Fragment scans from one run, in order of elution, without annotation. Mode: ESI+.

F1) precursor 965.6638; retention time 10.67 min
ions <- data.frame(mz_values = c(157.127, 337.113, 724.801, 931.637, 942.649, 961.184, 961.595, 961.650, 962.257, 963.106, 963.165, 963.688, 964.120, 965.660),
  intensity_values = c(16, 9, 13, 9, 15, 14, 9, 21, 10, 10, 16, 31, 11, 100))

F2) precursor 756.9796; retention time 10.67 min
ions <- data.frame(mz_values = c(87.045, 227.210, 271.152, 337.101, 445.234, 706.151, 706.485, 706.656, 706.816, 753.543, 753.624, 754.527, 755.021, 756.987),
  intensity_values = c(17, 18, 17, 15, 22, 21, 34, 15, 15, 15, 30, 22, 15, 100))

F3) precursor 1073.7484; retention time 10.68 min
ions <- data.frame(mz_values = c(87.044, 175.135, 206.138, 582.362, 795.539, 905.143, 1024.181, 1052.724, 1053.221, 1053.748, 1069.185, 1071.260, 1071.817, 1073.733),
  intensity_values = c(100, 32, 32, 22, 31, 21, 25, 46, 44, 38, 27, 23, 25, 80))

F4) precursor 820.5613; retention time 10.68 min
ions <- data.frame(mz_values = c(87.042, 291.216, 429.287, 452.277, 685.448, 706.508, 797.529, 802.869, 803.570, 816.573, 817.588, 818.048, 818.588, 820.554),
  intensity_values = c(73, 31, 35, 30, 33, 34, 35, 33, 43, 100, 37, 44, 67, 92))

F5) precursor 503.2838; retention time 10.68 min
ions <- data.frame(mz_values = c(89.055, 90.977, 101.072, 167.178, 184.892, 226.948, 295.119, 364.976, 365.136, 457.273, 458.286, 501.329, 501.380, 503.284),
  intensity_values = c(5, 4, 8, 6, 6, 6, 5, 4, 14, 19, 4, 9, 5, 100))

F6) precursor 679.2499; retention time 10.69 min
ions <- data.frame(mz_values = c(337.103, 338.111, 365.136, 366.139, 367.154, 385.130, 551.331, 631.399, 675.466, 675.951, 676.458, 676.615, 677.336, 677.412),
  intensity_values = c(60, 5, 100, 22, 3, 3, 3, 8, 3, 9, 3, 4, 3, 44))

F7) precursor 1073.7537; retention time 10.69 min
ions <- data.frame(mz_values = c(87.044, 203.128, 233.170, 259.169, 515.312, 1023.670, 1047.752, 1053.219, 1053.724, 1069.189, 1070.752, 1071.257, 1071.748, 1073.756),
  intensity_values = c(62, 16, 11, 11, 12, 12, 12, 28, 14, 11, 12, 17, 18, 100))

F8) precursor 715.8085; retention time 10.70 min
ions <- data.frame(mz_values = c(87.043, 228.812, 233.179, 244.168, 283.262, 284.705, 390.249, 591.370, 679.444, 712.148, 712.476, 712.966, 713.574, 715.814),
  intensity_values = c(29, 19, 17, 14, 18, 14, 14, 18, 14, 26, 32, 16, 14, 100))

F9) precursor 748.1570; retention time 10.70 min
ions <- data.frame(mz_values = c(309.279, 365.125, 706.478, 724.820, 725.152, 725.493, 725.825, 726.180, 726.620, 744.501, 744.589, 744.835, 745.164, 746.646),
  intensity_values = c(55, 27, 65, 89, 100, 87, 93, 45, 32, 65, 30, 78, 54, 35))

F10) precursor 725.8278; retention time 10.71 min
ions <- data.frame(mz_values = c(81.031, 87.045, 117.088, 685.436, 686.440, 706.155, 706.490, 706.818, 718.510, 723.163, 723.500, 723.839, 724.182, 725.830),
  intensity_values = c(6, 20, 5, 26, 12, 8, 11, 8, 4, 17, 27, 23, 12, 100))

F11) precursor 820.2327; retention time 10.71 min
ions <- data.frame(mz_values = c(81.031, 87.039, 527.370, 725.845, 786.895, 806.852, 806.894, 816.053, 816.110, 816.560, 817.671, 818.079, 818.597, 820.238),
  intensity_values = c(44, 50, 36, 30, 32, 31, 38, 73, 34, 47, 38, 33, 66, 100))

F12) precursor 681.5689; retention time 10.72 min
ions <- data.frame(mz_values = c(90.975, 305.874, 337.106, 338.104, 365.135, 366.142, 367.138, 552.333, 590.394, 663.440, 664.456, 678.414, 679.456, 681.570),
  intensity_values = c(4, 5, 70, 13, 100, 36, 11, 5, 5, 7, 5, 20, 8, 38))

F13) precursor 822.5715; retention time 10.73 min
ions <- data.frame(mz_values = c(81.028, 200.122, 229.141, 803.220, 803.551, 806.878, 818.582, 819.876, 819.914, 820.230, 820.569, 820.774, 820.905, 822.563),
  intensity_values = c(13, 13, 13, 12, 11, 11, 10, 15, 15, 35, 39, 11, 33, 100))

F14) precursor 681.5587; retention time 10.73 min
ions <- data.frame(mz_values = c(226.964, 233.172, 264.268, 337.103, 338.109, 365.135, 366.136, 409.270, 496.255, 663.459, 664.449, 678.411, 679.461, 681.567),
  intensity_values = c(2, 3, 3, 49, 7, 100, 25, 2, 2, 5, 6, 10, 3, 39))

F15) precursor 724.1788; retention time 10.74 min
ions <- data.frame(mz_values = c(87.044, 99.082, 117.088, 200.123, 229.144, 244.166, 305.868, 331.226, 466.306, 685.436, 686.436, 721.637, 722.515, 724.175),
  intensity_values = c(62, 25, 26, 18, 29, 22, 19, 18, 17, 100, 36, 16, 20, 77))

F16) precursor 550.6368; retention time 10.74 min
ions <- data.frame(mz_values = c(90.978, 158.966, 233.043, 255.152, 258.170, 271.950, 298.349, 299.350, 303.187, 334.949, 446.284, 480.173, 540.320, 550.630),
  intensity_values = c(2, 2, 2, 2, 3, 2, 14, 2, 2, 2, 2, 2, 2, 100))

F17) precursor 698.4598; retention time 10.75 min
ions <- data.frame(mz_values = c(100.086, 186.123, 233.076, 306.201, 337.105, 389.259, 397.396, 458.315, 486.474, 629.455, 695.563, 695.966, 696.473, 698.456),
  intensity_values = c(14, 16, 26, 19, 13, 14, 11, 18, 12, 29, 21, 20, 20, 100))

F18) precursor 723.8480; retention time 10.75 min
ions <- data.frame(mz_values = c(87.043, 99.080, 117.091, 200.123, 203.128, 233.171, 305.868, 313.194, 389.252, 438.290, 685.437, 686.431, 720.635, 721.833),
  intensity_values = c(67, 22, 44, 33, 23, 25, 28, 24, 24, 36, 100, 36, 26, 24))

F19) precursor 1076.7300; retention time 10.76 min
ions <- data.frame(mz_values = c(87.045, 117.089, 186.125, 795.555, 909.627, 989.182, 1023.681, 1052.727, 1073.236, 1073.743, 1074.198, 1074.251, 1074.746, 1076.736),
  intensity_values = c(12, 4, 4, 4, 3, 3, 3, 4, 14, 20, 4, 9, 9, 100))

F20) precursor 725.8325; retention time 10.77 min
ions <- data.frame(mz_values = c(87.043, 117.094, 267.178, 302.207, 305.870, 306.207, 679.456, 685.441, 686.445, 723.163, 723.500, 723.843, 724.180, 725.832),
  intensity_values = c(5, 2, 3, 2, 3, 2, 3, 11, 6, 9, 8, 12, 13, 100))

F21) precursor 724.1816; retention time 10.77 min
ions <- data.frame(mz_values = c(87.044, 117.089, 186.127, 203.132, 331.210, 371.241, 496.332, 505.332, 679.471, 685.434, 686.438, 718.177, 722.183, 724.183),
  intensity_values = c(85, 52, 35, 38, 30, 40, 33, 32, 33, 100, 55, 32, 48, 85))

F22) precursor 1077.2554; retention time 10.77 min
ions <- data.frame(mz_values = c(87.043, 853.578, 879.918, 988.684, 1052.726, 1053.718, 1073.250, 1073.752, 1074.257, 1074.770, 1075.238, 1075.288, 1075.725, 1077.247),
  intensity_values = c(10, 4, 4, 7, 5, 5, 8, 10, 14, 16, 5, 10, 79, 100))

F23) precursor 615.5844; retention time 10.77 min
ions <- data.frame(mz_values = c(90.975, 283.265, 365.127, 573.390, 574.382, 607.412, 611.881, 612.405, 612.921, 613.046, 613.290, 613.350, 613.488, 615.576),
  intensity_values = c(4, 5, 5, 4, 5, 5, 15, 7, 4, 4, 4, 5, 6, 100))

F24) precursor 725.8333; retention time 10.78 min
ions <- data.frame(mz_values = c(87.045, 117.091, 200.120, 267.181, 273.193, 325.219, 563.373, 685.437, 686.437, 723.164, 723.499, 723.839, 724.174, 725.832),
  intensity_values = c(3, 2, 2, 2, 2, 3, 2, 11, 5, 4, 8, 11, 8, 100))

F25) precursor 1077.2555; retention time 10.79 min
ions <- data.frame(mz_values = c(87.045, 190.980, 573.359, 737.494, 1028.715, 1052.755, 1053.245, 1073.256, 1073.779, 1074.272, 1074.769, 1075.260, 1075.729, 1077.252),
  intensity_values = c(8, 3, 5, 5, 4, 4, 3, 4, 6, 13, 16, 12, 41, 100))

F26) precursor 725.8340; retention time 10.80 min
ions <- data.frame(mz_values = c(87.043, 99.080, 186.126, 305.870, 306.205, 325.220, 467.312, 685.436, 686.441, 723.166, 723.501, 723.845, 724.181, 725.830),
  intensity_values = c(3, 2, 3, 2, 2, 4, 2, 7, 4, 2, 7, 9, 9, 100))

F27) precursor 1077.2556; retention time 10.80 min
ions <- data.frame(mz_values = c(87.044, 233.177, 341.204, 679.450, 1053.207, 1053.723, 1073.249, 1073.753, 1074.274, 1074.773, 1075.272, 1075.324, 1075.732, 1077.249),
  intensity_values = c(5, 5, 3, 4, 4, 3, 7, 5, 8, 11, 5, 4, 28, 100))

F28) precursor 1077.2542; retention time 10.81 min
ions <- data.frame(mz_values = c(117.095, 622.417, 795.547, 993.881, 1053.732, 1054.230, 1073.268, 1073.747, 1074.271, 1074.774, 1075.127, 1075.269, 1075.741, 1077.254),
  intensity_values = c(4, 5, 3, 3, 3, 3, 7, 10, 8, 18, 4, 6, 29, 100))

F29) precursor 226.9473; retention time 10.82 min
ions <- data.frame(mz_values = c(90.976, 140.996, 143.954, 145.954, 158.965, 161.969, 163.971, 179.974, 182.194, 184.989),
  intensity_values = c(100, 4, 6, 13, 40, 12, 4, 3, 6, 6))

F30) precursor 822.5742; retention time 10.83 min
ions <- data.frame(mz_values = c(87.044, 117.091, 175.138, 337.106, 615.584, 725.529, 803.551, 819.320, 819.904, 820.235, 820.563, 820.919, 821.064, 822.567),
  intensity_values = c(12, 6, 8, 11, 6, 6, 6, 6, 21, 22, 26, 10, 15, 100))

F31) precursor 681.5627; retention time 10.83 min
ions <- data.frame(mz_values = c(337.104, 338.109, 339.106, 365.136, 366.142, 367.138, 401.263, 551.327, 607.398, 615.573, 663.460, 678.417, 679.458, 681.568),
  intensity_values = c(54, 13, 7, 100, 26, 7, 7, 6, 6, 6, 7, 23, 7, 69))

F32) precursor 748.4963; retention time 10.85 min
ions <- data.frame(mz_values = c(226.953, 309.281, 676.583, 677.584, 725.502, 725.832, 726.167, 726.514, 726.842, 744.500, 744.787, 744.836, 745.170, 745.517),
  intensity_values = c(16, 17, 16, 20, 100, 56, 50, 27, 14, 37, 15, 31, 24, 29))

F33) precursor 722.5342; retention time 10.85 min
ions <- data.frame(mz_values = c(81.031, 117.091, 247.830, 267.178, 305.872, 363.915, 389.252, 438.291, 447.296, 467.309, 505.343, 563.375, 679.459, 685.434),
  intensity_values = c(55, 75, 63, 70, 62, 65, 74, 61, 66, 100, 82, 60, 56, 89))

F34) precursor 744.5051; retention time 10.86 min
ions <- data.frame(mz_values = c(87.043, 229.135, 365.138, 384.269, 677.555, 677.602, 702.487, 725.496, 725.817, 726.169, 741.839, 742.506, 742.834, 744.501),
  intensity_values = c(18, 6, 8, 7, 7, 8, 9, 41, 43, 26, 7, 13, 14, 100))

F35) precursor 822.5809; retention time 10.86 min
ions <- data.frame(mz_values = c(87.044, 117.093, 175.135, 525.346, 616.595, 785.547, 815.246, 820.227, 820.272, 820.551, 820.587, 820.929, 821.057, 822.569),
  intensity_values = c(8, 7, 11, 7, 11, 7, 7, 7, 11, 15, 25, 18, 10, 100))

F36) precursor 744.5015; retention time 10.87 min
ions <- data.frame(mz_values = c(87.044, 258.165, 337.106, 676.586, 724.818, 725.500, 725.832, 726.169, 726.506, 726.841, 740.861, 742.512, 742.845, 744.495),
  intensity_values = c(17, 18, 14, 27, 14, 70, 80, 69, 28, 13, 14, 51, 59, 100))

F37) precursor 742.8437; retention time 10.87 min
ions <- data.frame(mz_values = c(87.046, 117.087, 337.103, 425.191, 425.215, 445.275, 589.360, 676.562, 724.810, 725.496, 725.841, 739.580, 739.645, 742.838),
  intensity_values = c(48, 33, 65, 28, 38, 27, 26, 45, 25, 41, 47, 24, 30, 100))

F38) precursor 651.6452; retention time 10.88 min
ions <- data.frame(mz_values = c(80.947, 157.120, 241.282, 268.964, 337.105, 338.107, 339.108, 445.280, 519.259, 544.867, 648.441, 649.396, 649.444, 649.524),
  intensity_values = c(2, 2, 2, 2, 100, 20, 2, 2, 2, 2, 12, 4, 5, 2))

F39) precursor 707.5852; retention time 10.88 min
ions <- data.frame(mz_values = c(81.030, 117.090, 226.950, 331.211, 337.116, 365.135, 366.138, 704.121, 704.472, 704.982, 705.232, 705.468, 705.800, 707.578),
  intensity_values = c(9, 7, 6, 6, 6, 100, 24, 5, 7, 10, 7, 31, 15, 56))

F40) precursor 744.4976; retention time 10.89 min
ions <- data.frame(mz_values = c(87.043, 115.073, 200.129, 337.103, 347.231, 725.510, 725.838, 726.160, 726.502, 726.842, 741.473, 742.522, 742.840, 744.496),
  intensity_values = c(11, 6, 6, 10, 6, 36, 25, 22, 18, 7, 9, 26, 27, 100))

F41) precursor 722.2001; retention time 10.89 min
ions <- data.frame(mz_values = c(99.080, 117.090, 175.135, 247.830, 267.178, 438.286, 447.294, 467.314, 496.329, 505.336, 525.349, 621.417, 679.461, 685.437),
  intensity_values = c(59, 100, 57, 49, 53, 73, 51, 56, 98, 66, 54, 60, 100, 62))

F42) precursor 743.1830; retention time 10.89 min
ions <- data.frame(mz_values = c(87.046, 175.130, 229.141, 306.188, 319.201, 337.108, 338.104, 425.212, 724.824, 725.497, 725.824, 726.166, 741.187, 743.174),
  intensity_values = c(58, 28, 58, 31, 28, 41, 26, 68, 36, 96, 100, 66, 44, 30))

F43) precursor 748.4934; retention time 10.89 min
ions <- data.frame(mz_values = c(615.574, 676.591, 724.798, 725.502, 725.831, 726.167, 726.493, 726.846, 744.508, 744.836, 745.176, 745.497, 745.595, 745.833),
  intensity_values = c(11, 10, 8, 54, 100, 60, 29, 18, 47, 79, 30, 30, 11, 8))

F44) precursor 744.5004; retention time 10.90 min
ions <- data.frame(mz_values = c(87.043, 200.123, 203.131, 725.498, 725.839, 726.167, 726.511, 726.842, 741.181, 742.509, 742.567, 742.847, 742.985, 744.501),
  intensity_values = c(13, 8, 4, 21, 35, 19, 7, 5, 6, 18, 9, 34, 5, 100))

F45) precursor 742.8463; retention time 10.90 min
ions <- data.frame(mz_values = c(81.030, 87.045, 90.975, 203.130, 215.151, 229.142, 258.163, 337.104, 365.135, 425.219, 725.495, 739.273, 740.496, 742.836),
  intensity_values = c(38, 100, 22, 27, 22, 22, 41, 50, 22, 56, 50, 22, 30, 88))

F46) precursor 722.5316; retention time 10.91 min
ions <- data.frame(mz_values = c(117.090, 175.132, 186.125, 215.148, 325.219, 389.250, 409.262, 438.286, 447.299, 505.333, 525.352, 621.422, 679.453, 685.434),
  intensity_values = c(100, 94, 69, 63, 64, 59, 80, 78, 95, 69, 71, 69, 97, 87))

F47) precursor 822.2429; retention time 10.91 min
ions <- data.frame(mz_values = c(226.953, 344.903, 363.916, 389.256, 441.302, 496.321, 525.346, 583.399, 615.571, 819.244, 819.586, 820.055, 820.568, 822.232),
  intensity_values = c(9, 4, 5, 6, 6, 4, 7, 6, 4, 4, 5, 5, 19, 100))

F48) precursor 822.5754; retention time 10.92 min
ions <- data.frame(mz_values = c(81.032, 175.132, 267.175, 525.349, 619.407, 725.852, 814.917, 819.279, 819.912, 820.219, 820.574, 820.912, 821.058, 822.569),
  intensity_values = c(5, 5, 5, 6, 6, 5, 6, 8, 8, 13, 25, 30, 9, 100))

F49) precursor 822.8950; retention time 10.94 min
ions <- data.frame(mz_values = c(87.044, 305.870, 467.312, 583.421, 662.960, 726.168, 738.504, 815.247, 820.240, 820.580, 820.916, 821.039, 821.253, 822.906),
  intensity_values = c(9, 7, 7, 7, 5, 10, 6, 8, 9, 30, 23, 6, 11, 100))

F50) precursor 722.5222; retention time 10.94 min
ions <- data.frame(mz_values = c(87.044, 117.092, 175.133, 267.178, 313.196, 325.218, 363.918, 389.251, 438.285, 447.290, 467.309, 496.330, 563.376, 679.467),
  intensity_values = c(63, 83, 52, 58, 57, 79, 59, 53, 100, 84, 55, 63, 70, 56))

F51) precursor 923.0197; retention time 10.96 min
ions <- data.frame(mz_values = c(216.926, 245.940, 247.933, 321.930, 565.962, 677.976, 678.970, 789.989, 790.981, 918.619, 918.989, 919.288, 919.596, 923.016),
  intensity_values = c(7, 14, 9, 13, 12, 47, 10, 36, 9, 7, 8, 12, 11, 100))

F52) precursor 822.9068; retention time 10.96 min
ions <- data.frame(mz_values = c(99.081, 157.121, 215.147, 286.858, 337.104, 505.346, 525.880, 615.589, 819.591, 820.233, 820.584, 820.924, 821.260, 822.905),
  intensity_values = c(8, 8, 8, 10, 10, 8, 9, 11, 10, 12, 48, 29, 26, 100))

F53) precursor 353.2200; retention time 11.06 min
ions <- data.frame(mz_values = c(124.087, 148.089, 166.985, 189.109, 213.112, 222.048, 230.141, 231.146, 255.129, 287.889, 327.913, 330.850, 337.883, 353.219),
  intensity_values = c(41, 44, 5, 5, 13, 5, 100, 16, 5, 6, 8, 6, 5, 18))

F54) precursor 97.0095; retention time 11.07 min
ions <- data.frame(mz_values = c(76.997, 78.997, 87.004, 88.002, 88.952, 97.009),
  intensity_values = c(4, 9, 6, 8, 7, 100))

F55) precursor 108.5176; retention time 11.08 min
ions <- data.frame(mz_values = c(76.998, 85.014, 86.007, 87.005, 88.004, 90.900, 95.957, 96.010, 99.014, 104.038, 105.014, 106.017, 106.963, 107.012),
  intensity_values = c(11, 13, 12, 50, 9, 8, 11, 100, 9, 7, 15, 40, 8, 9))

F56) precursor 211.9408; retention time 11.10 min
ions <- data.frame(mz_values = c(99.048, 105.031, 125.983, 131.932, 149.941, 170.914, 180.909, 180.982, 187.950, 188.924, 190.924, 193.932, 208.935, 211.940),
  intensity_values = c(11, 19, 13, 11, 17, 24, 24, 12, 12, 34, 12, 50, 21, 100))

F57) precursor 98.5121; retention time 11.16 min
ions <- data.frame(mz_values = c(77.998, 78.999, 80.972, 83.998, 86.006, 87.004, 88.953, 89.962, 90.946, 92.949, 95.014, 95.051, 96.009, 97.009),
  intensity_values = c(12, 5, 4, 3, 4, 100, 2, 2, 6, 2, 6, 3, 75, 32))

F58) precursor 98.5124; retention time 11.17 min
ions <- data.frame(mz_values = c(74.938, 74.954, 77.999, 80.971, 86.008, 87.004, 88.001, 88.949, 88.991, 90.947, 91.956, 96.010, 97.011),
  intensity_values = c(2, 2, 3, 4, 7, 100, 5, 2, 2, 12, 2, 83, 21))

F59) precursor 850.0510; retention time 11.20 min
ions <- data.frame(mz_values = c(99.051, 175.985, 183.954, 245.936, 299.925, 451.961, 471.953, 543.966, 563.964, 655.982, 675.977, 808.002, 809.004, 850.045),
  intensity_values = c(2, 3, 3, 3, 3, 3, 2, 3, 6, 3, 7, 100, 15, 26))

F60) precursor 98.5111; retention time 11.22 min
ions <- data.frame(mz_values = c(77.988, 80.973, 83.075, 86.006, 87.004, 88.001, 89.965, 90.948, 95.009, 96.010, 97.009),
  intensity_values = c(3, 2, 3, 6, 95, 3, 4, 10, 8, 100, 12))

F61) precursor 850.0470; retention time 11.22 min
ions <- data.frame(mz_values = c(243.945, 245.935, 248.919, 359.951, 451.964, 523.978, 543.976, 563.965, 583.965, 675.986, 805.741, 808.002, 809.009, 850.048),
  intensity_values = c(3, 3, 5, 4, 3, 2, 4, 5, 3, 9, 2, 100, 18, 10))

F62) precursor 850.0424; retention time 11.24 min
ions <- data.frame(mz_values = c(236.959, 245.936, 246.922, 299.926, 359.950, 451.947, 523.966, 543.957, 563.966, 675.994, 807.918, 807.998, 808.998, 850.045),
  intensity_values = c(5, 6, 6, 4, 6, 5, 4, 5, 6, 8, 5, 100, 19, 26))

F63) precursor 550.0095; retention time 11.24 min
ions <- data.frame(mz_values = c(95.010, 115.958, 133.968, 151.978, 227.926, 247.936, 250.911, 453.955, 525.999, 526.996, 527.495, 527.993, 536.999, 538.500),
  intensity_values = c(3, 28, 16, 4, 4, 3, 4, 3, 7, 100, 20, 11, 7, 6))

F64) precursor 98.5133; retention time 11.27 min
ions <- data.frame(mz_values = c(74.952, 77.999, 80.974, 82.996, 86.006, 87.004, 88.006, 90.935, 95.013, 96.009, 97.010),
  intensity_values = c(2, 6, 3, 2, 5, 100, 10, 5, 4, 73, 16))

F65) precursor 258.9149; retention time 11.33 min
ions <- data.frame(mz_values = c(160.942, 165.129, 178.950, 182.128, 185.085, 203.832, 234.905, 235.173, 235.189, 236.994, 238.905, 240.900, 242.926, 253.892),
  intensity_values = c(35, 39, 100, 34, 34, 53, 34, 35, 45, 38, 36, 76, 36, 62))

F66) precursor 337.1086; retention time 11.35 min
ions <- data.frame(mz_values = c(98.983, 105.037, 118.920, 240.841, 247.883, 250.886, 267.883, 282.866, 312.848, 314.876, 329.847, 330.847, 332.815, 337.105),
  intensity_values = c(8, 1, 1, 1, 1, 3, 1, 1, 2, 1, 1, 13, 1, 100))

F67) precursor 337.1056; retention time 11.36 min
ions <- data.frame(mz_values = c(98.983, 116.992, 232.864, 250.833, 250.880, 274.884, 288.886, 294.908, 300.884, 312.836, 321.318, 323.874, 330.845, 337.105),
  intensity_values = c(6, 2, 1, 1, 1, 1, 1, 1, 1, 5, 1, 1, 14, 100))

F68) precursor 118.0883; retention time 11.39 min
ions <- data.frame(mz_values = c(76.929, 94.944, 118.087),
  intensity_values = c(5, 10, 100))

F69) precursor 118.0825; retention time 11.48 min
ions <- data.frame(mz_values = c(76.934, 103.954, 118.086),
  intensity_values = c(8, 4, 100))

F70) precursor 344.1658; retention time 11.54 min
ions <- data.frame(mz_values = c(105.033, 106.039, 163.077, 164.078, 213.106, 256.884, 266.866, 277.106, 284.849, 286.906, 296.867, 307.880, 338.820, 341.877),
  intensity_values = c(35, 4, 100, 13, 6, 5, 5, 4, 6, 4, 5, 4, 5, 5))

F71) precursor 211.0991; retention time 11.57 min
ions <- data.frame(mz_values = c(105.033, 122.056, 144.996, 149.059, 150.058, 170.913, 175.092, 185.035, 191.920, 193.935, 196.123, 197.008, 205.921, 206.938),
  intensity_values = c(26, 4, 3, 100, 4, 8, 4, 4, 4, 6, 4, 5, 4, 5))

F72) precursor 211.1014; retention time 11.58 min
ions <- data.frame(mz_values = c(89.057, 105.034, 106.034, 139.015, 148.967, 149.060, 171.903, 175.098, 179.068, 180.909, 182.956, 188.926, 193.129, 195.124),
  intensity_values = c(8, 44, 10, 7, 8, 100, 7, 7, 10, 9, 7, 16, 7, 8))

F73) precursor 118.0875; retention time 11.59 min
ions <- data.frame(mz_values = c(95.945, 103.954, 118.084),
  intensity_values = c(7, 11, 100))

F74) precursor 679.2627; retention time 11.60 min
ions <- data.frame(mz_values = c(145.004, 188.988, 263.008, 337.105, 342.343, 343.148, 365.137, 366.135, 367.152, 522.752, 559.742, 577.239, 617.285, 645.519),
  intensity_values = c(9, 9, 9, 36, 8, 8, 100, 17, 9, 10, 9, 11, 9, 10))

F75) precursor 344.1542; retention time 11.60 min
ions <- data.frame(mz_values = c(105.033, 106.040, 138.103, 155.965, 163.074, 164.080, 170.911, 222.947, 238.879, 287.878, 318.909, 322.832, 322.930, 338.827),
  intensity_values = c(32, 4, 4, 3, 100, 27, 4, 3, 3, 4, 4, 4, 3, 3))

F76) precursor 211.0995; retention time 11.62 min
ions <- data.frame(mz_values = c(95.042, 105.035, 107.041, 133.085, 149.060, 168.897, 170.916, 175.114, 181.964, 188.922, 193.126, 193.931, 194.132, 197.942),
  intensity_values = c(6, 31, 12, 8, 100, 6, 19, 6, 8, 9, 6, 14, 7, 6))

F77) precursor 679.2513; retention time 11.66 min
ions <- data.frame(mz_values = c(160.991, 237.002, 336.840, 337.103, 338.109, 341.799, 355.192, 365.139, 366.128, 446.330, 553.083, 598.976, 639.992, 671.899),
  intensity_values = c(9, 8, 9, 74, 18, 9, 8, 100, 23, 9, 11, 7, 8, 8))

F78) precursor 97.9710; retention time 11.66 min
ions <- data.frame(mz_values = c(78.000, 84.947, 86.010, 87.006, 95.011, 96.008),
  intensity_values = c(17, 13, 14, 51, 32, 100))

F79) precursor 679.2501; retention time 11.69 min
ions <- data.frame(mz_values = c(337.105, 338.037, 338.107, 359.027, 365.084, 365.136, 366.146, 372.050, 400.746, 463.941, 476.930, 592.967, 606.110, 621.359),
  intensity_values = c(53, 6, 11, 7, 7, 100, 29, 7, 8, 8, 6, 8, 9, 7))

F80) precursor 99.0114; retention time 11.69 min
ions <- data.frame(mz_values = c(80.972, 87.003, 96.008, 97.012),
  intensity_values = c(12, 100, 60, 17))

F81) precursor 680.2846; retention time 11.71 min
ions <- data.frame(mz_values = c(83.039, 183.011, 262.899, 288.827, 308.879, 337.105, 365.138, 366.142, 367.144, 543.683, 612.640, 634.241, 651.611, 664.219),
  intensity_values = c(6, 6, 8, 8, 5, 51, 100, 16, 15, 7, 6, 7, 8, 6))

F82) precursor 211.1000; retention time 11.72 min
ions <- data.frame(mz_values = c(84.079, 95.084, 105.033, 111.075, 149.059, 151.066, 152.908, 165.123, 170.912, 180.934, 188.916, 190.967, 197.984, 204.956),
  intensity_values = c(6, 7, 26, 5, 100, 5, 5, 5, 7, 7, 10, 7, 5, 5))

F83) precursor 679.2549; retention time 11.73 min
ions <- data.frame(mz_values = c(150.064, 246.096, 325.871, 337.100, 338.108, 365.138, 366.137, 521.795, 576.187, 597.951, 599.966, 607.497, 623.028, 636.039),
  intensity_values = c(11, 7, 7, 37, 13, 100, 24, 6, 6, 7, 10, 6, 6, 7))

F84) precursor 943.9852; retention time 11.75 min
ions <- data.frame(mz_values = c(173.079, 247.935, 337.108, 365.134, 558.287, 605.404, 614.660, 628.289, 649.692, 653.900, 689.888, 860.076, 899.975, 943.995),
  intensity_values = c(7, 7, 9, 7, 8, 7, 7, 8, 9, 8, 7, 13, 7, 100))

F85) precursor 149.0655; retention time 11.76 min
ions <- data.frame(mz_values = c(105.005, 105.034, 106.041, 121.028, 132.004, 132.963, 146.011),
  intensity_values = c(6, 100, 6, 6, 15, 5, 9))

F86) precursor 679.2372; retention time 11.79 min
ions <- data.frame(mz_values = c(163.073, 236.869, 337.105, 338.105, 365.090, 365.136, 366.134, 431.362, 494.692, 522.286, 528.791, 556.864, 573.152, 624.221),
  intensity_values = c(8, 7, 48, 7, 7, 100, 33, 6, 8, 7, 7, 8, 6, 6))

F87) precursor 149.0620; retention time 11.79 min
ions <- data.frame(mz_values = c(95.047, 105.034, 106.038, 118.954, 126.974, 131.927, 140.949, 147.042, 149.059),
  intensity_values = c(4, 23, 4, 1, 2, 1, 1, 2, 100))

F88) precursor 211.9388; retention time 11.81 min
ions <- data.frame(mz_values = c(95.052, 105.032, 106.040, 125.986, 128.980, 149.059, 150.050, 150.068, 169.951, 171.955, 190.919, 193.930, 195.117, 211.939),
  intensity_values = c(9, 35, 8, 7, 8, 100, 11, 16, 8, 7, 9, 13, 9, 12))

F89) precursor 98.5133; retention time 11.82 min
ions <- data.frame(mz_values = c(87.004, 90.948, 95.011, 96.009),
  intensity_values = c(80, 21, 25, 100))

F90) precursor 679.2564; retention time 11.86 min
ions <- data.frame(mz_values = c(105.030, 337.107, 338.110, 365.135, 366.134, 367.130, 368.138, 376.947, 516.876, 534.881, 547.925, 555.690, 626.422, 646.548),
  intensity_values = c(8, 49, 15, 100, 12, 13, 12, 10, 12, 11, 9, 8, 12, 10))

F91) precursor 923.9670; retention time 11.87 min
ions <- data.frame(mz_values = c(229.921, 245.936, 247.933, 250.911, 319.935, 321.929, 433.940, 453.951, 565.962, 677.976, 678.980, 789.991, 790.993, 922.010),
  intensity_values = c(2, 1, 4, 2, 1, 2, 2, 2, 4, 7, 1, 10, 1, 100))

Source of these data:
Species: Homo sapiens
Mass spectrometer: maXis
Material: feces
Study: Danone fermentation study
